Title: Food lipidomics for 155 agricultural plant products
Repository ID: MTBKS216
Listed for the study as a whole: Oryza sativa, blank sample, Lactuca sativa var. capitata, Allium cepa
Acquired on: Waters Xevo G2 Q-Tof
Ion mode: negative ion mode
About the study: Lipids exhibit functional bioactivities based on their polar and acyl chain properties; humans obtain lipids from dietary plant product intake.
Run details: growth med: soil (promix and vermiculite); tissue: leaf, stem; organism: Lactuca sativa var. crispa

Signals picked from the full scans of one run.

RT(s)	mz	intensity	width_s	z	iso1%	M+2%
397	900.706	2.5e2	3	-	-	-
397	739.459	2.1e2	3	-	-	-
397	792.417	5.8e2	2	-	-	-
397	124.052	2.6e2	1	-	-	-
397	1085.796	1.6e2	2	-	-	-
398	697.473	5.1e2	3	-	-	-
398	758.461	3.4e2	1	-	-	-
398	938.520	2.0e2	1	-	-	-
398	1019.778	1.9e2	2	-	-	-
398	617.553	5.2e2	4	-	-	-
398	889.689	4.5e2	3	-	-	-
398	937.529	4.4e2	3	-	-	-
398	925.714	3.7e2	1	-	-	-
398	144.881	3.6e2	2	-	-	-
398	939.529	2.3e2	2	-	-	-
398	804.570	1.8e2	1	-	-	-
398	534.497	5.8e2	2	1	39	-
398	543.536	5.6e2	4	-	-	-
398	791.419	3.2e2	2	-	-	-
398	1060.761	3.3e2	2	-	-	-
398	1541.898	2.6e2	2	-	-	-
398	769.419	2.4e2	3	-	-	-
398	899.683	2.0e2	2	-	-	-
398	756.436	1.8e2	3	-	-	-
399	106.041	6.0e2	2	-	-	-
399	195.806	2.9e2	2	-	-	-
399	871.647	2.2e2	2	-	-	-
399	764.589	1.8e2	2	-	-	-
399	799.677	6.7e2	5	-	-	-
399	890.700	3.7e2	2	-	-	-
399	1058.802	3.6e2	2	-	-	-
399	765.615	2.4e2	1	-	-	-
399	618.545	2.2e2	3	-	-	-
399	134.038	1.8e2	5	-	-	-
399	915.684	4.4e2	3	-	-	-
399	124.049	2.2e2	1	-	-	-
399	123.059	1.9e2	3	-	-	-
399	136.053	1.5e2	2	-	-	-
399	1441.912	3.5e2	1	-	-	-
399	802.548	3.1e2	2	-	-	-
399	775.663	2.7e2	3	-	-	-
399	1007.794	2.4e2	3	-	-	-
399	835.652	2.2e2	3	-	-	-
400	793.421	2.6e2	3	-	-	-
400	696.468	5.8e2	6	-	-	-
400	889.714	4.2e2	3	-	-	-
400	322.716	2.1e2	5	-	-	-
400	800.675	4.8e2	4	-	-	-
400	736.687	4.3e2	2	-	-	-
400	673.475	2.1e2	2	-	-	-
400	485.279	2.1e2	1	-	-	-
400	696.478	5.4e2	4	-	-	-
400	842.594	2.9e2	3	-	-	-
400	833.522	1.9e2	3	-	-	-
401	1008.773	5.0e2	5	-	-	-
401	834.648	4.4e2	3	-	-	-
401	617.542	3.6e2	2	-	-	-
401	197.804	3.8e2	5	-	-	-
401	801.686	3.3e2	2	-	-	-
401	669.445	5.9e2	1	-	-	-
401	913.715	5.3e2	6	-	-	-
401	1005.771	3.1e2	2	-	-	-
401	871.617	2.8e2	4	-	-	-
401	1441.942	1.6e2	1	-	-	-
402	615.532	3.1e2	5	-	-	-
402	123.057	2.8e2	2	-	-	-
402	773.657	2.8e2	3	-	-	-
402	1442.916	2.6e2	5	-	-	-
402	756.447	2.4e2	3	-	-	-
402	144.885	2.0e2	4	-	-	-
402	772.669	3.9e2	2	-	-	-
402	802.561	2.7e2	4	-	-	-
402	769.413	1.5e2	2	-	-	-
402	1105.726	2.0e2	2	-	-	-
402	187.944	1.6e2	1	-	-	-
402	721.983	1.6e2	2	-	-	-
403	672.469	7.0e2	2	-	-	-
403	691.436	4.0e2	3	-	-	-
403	799.688	3.1e2	2	-	-	-
403	931.735	1.9e2	1	-	-	-
403	136.050	1.8e2	2	-	-	-
403	1005.750	1.6e2	2	-	-	-
403	938.535	3.1e2	3	-	-	-
403	848.596	2.6e2	4	-	-	-
403	320.719	2.5e2	2	-	-	-
403	774.666	2.3e2	2	-	-	-
403	124.049	1.8e2	2	-	-	-
403	916.706	2.3e2	1	-	-	-
403	904.680	2.3e2	2	-	-	-
403	324.721	1.9e2	3	-	-	-
403	1148.884	1.6e2	2	-	-	-
404	121.041	1.9e2	2	-	-	-
404	692.425	1.7e2	3	-	-	-
404	535.500	1.5e2	2	-	-	-
405	130.040	2.5e2	3	-	-	-
405	758.462	1.6e2	4	-	-	-
405	1446.923	2.8e2	3	-	-	-
405	112.986	2.2e2	2	-	-	-
405	199.808	2.0e2	2	-	-	-
405	320.711	2.3e2	2	-	-	-
405	1441.916	1.8e2	2	-	-	-
405	691.426	5.6e2	3	-	-	-
405	696.475	5.2e2	3	-	-	-
405	791.421	2.5e2	3	-	-	-
406	870.628	6.5e2	3	-	-	-
406	322.711	2.6e2	2	-	-	-
406	917.708	1.9e2	3	-	-	-
406	767.419	1.9e2	2	-	-	-
407	756.434	3.4e2	1	-	-	-
407	914.712	2.7e2	2	-	-	-
407	802.560	2.7e2	2	-	-	-
407	793.447	2.4e2	2	-	-	-
407	694.449	6.7e2	12	-	-	-
407	791.408	2.5e2	4	-	-	-
407	692.460	2.4e2	2	-	-	-
408	1131.774	2.7e2	3	-	-	-
408	769.438	2.1e2	4	-	-	-
408	128.034	1.7e2	1	-	-	-
408	142.882	3.0e2	2	-	-	-
408	137.010	1.7e2	3	-	-	-
408	937.548	3.3e2	5	-	-	-
409	134.033	2.5e2	3	-	-	-
409	148.052	2.5e2	2	-	-	-
409	1468.910	1.6e2	4	-	-	-
409	505.506	3.9e2	3	-	-	-
409	195.808	2.7e2	2	-	-	-
409	1059.807	1.9e2	2	-	-	-
409	1466.900	2.3e2	2	-	-	-
409	182.837	2.2e2	2	-	-	-
409	1096.780	1.8e2	3	-	-	-
409	1035.797	5.0e2	6	-	-	-
409	670.451	2.9e2	2	-	-	-
409	1441.901	2.5e2	2	-	-	-
409	938.547	2.4e2	2	-	-	-
410	197.809	6.9e2	2	-	-	-
410	870.615	5.5e2	5	-	-	-
410	1036.773	2.2e2	2	-	-	-
410	127.052	1.8e2	2	-	-	-
410	871.630	3.1e2	3	-	-	-
410	322.714	3.0e2	3	-	-	-
410	320.716	2.4e2	3	-	-	-
410	605.592	2.2e2	1	-	-	-
410	1036.814	1.6e2	2	-	-	-
410	142.883	1.6e2	3	-	-	-
411	758.470	3.3e2	1	-	-	-
411	800.543	1.6e2	3	-	-	-
411	673.476	3.9e2	4	-	-	-
411	1062.794	3.0e2	3	1	88	-
411	322.708	1.7e2	2	-	-	-
411	672.458	6.4e2	1	-	-	-
411	914.677	2.9e2	3	-	-	-
411	369.302	2.9e2	2	-	-	-
411	1059.820	2.1e2	2	-	-	-
411	139.008	1.9e2	1	-	-	-
412	793.428	3.7e2	3	-	-	-
412	481.488	3.9e2	2	-	-	-
412	928.698	2.6e2	1	-	-	-
412	543.477	2.5e2	2	-	-	-
412	123.053	1.8e2	4	-	-	-
412	951.518	1.7e2	2	-	-	-
412	942.702	1.8e2	3	-	-	-
412	1442.918	2.9e2	1	-	-	-
412	139.003	1.7e2	3	-	-	-
412	763.602	1.6e2	3	-	-	-
413	696.472	6.3e2	6	-	-	-
413	187.942	2.6e2	2	-	-	-
413	672.469	5.4e2	2	-	-	-
413	485.280	2.6e2	5	-	-	-
413	1448.964	2.3e2	2	-	-	-
413	603.528	2.4e2	4	-	-	-
413	144.883	3.6e2	2	-	-	-
414	1061.801	3.8e2	2	1	92	-
414	124.052	2.4e2	2	-	-	-
414	353.300	2.1e2	2	-	-	-
414	766.687	3.5e2	4	-	-	-
414	938.526	2.8e2	5	-	-	-
414	1059.834	1.9e2	1	-	-	-
414	943.722	1.6e2	2	-	-	-
414	871.643	2.8e2	1	-	-	-
414	481.484	1.7e2	2	-	-	-
414	870.623	2.1e2	1	-	-	-
414	766.701	2.0e2	2	-	-	-
414	1441.915	1.9e2	2	-	-	-
415	864.625	5.0e2	3	-	-	-
415	320.716	2.6e2	2	-	-	-
415	150.063	2.6e2	2	-	-	-
415	199.802	2.3e2	3	-	-	-
415	148.049	1.8e2	2	-	-	-
415	845.696	3.9e2	3	-	-	-
415	937.531	3.4e2	2	1	68	-
415	150.067	2.1e2	2	-	-	-
415	802.549	1.6e2	2	-	-	-
416	691.439	4.4e2	1	-	-	-
416	791.411	3.9e2	2	-	-	-
416	127.051	2.4e2	2	-	-	-
416	694.462	5.0e2	4	-	-	-
416	534.503	2.4e2	2	-	-	-
416	580.574	1.6e2	3	-	-	-
416	915.691	2.2e2	2	-	-	-
416	1467.970	1.6e2	3	-	-	-
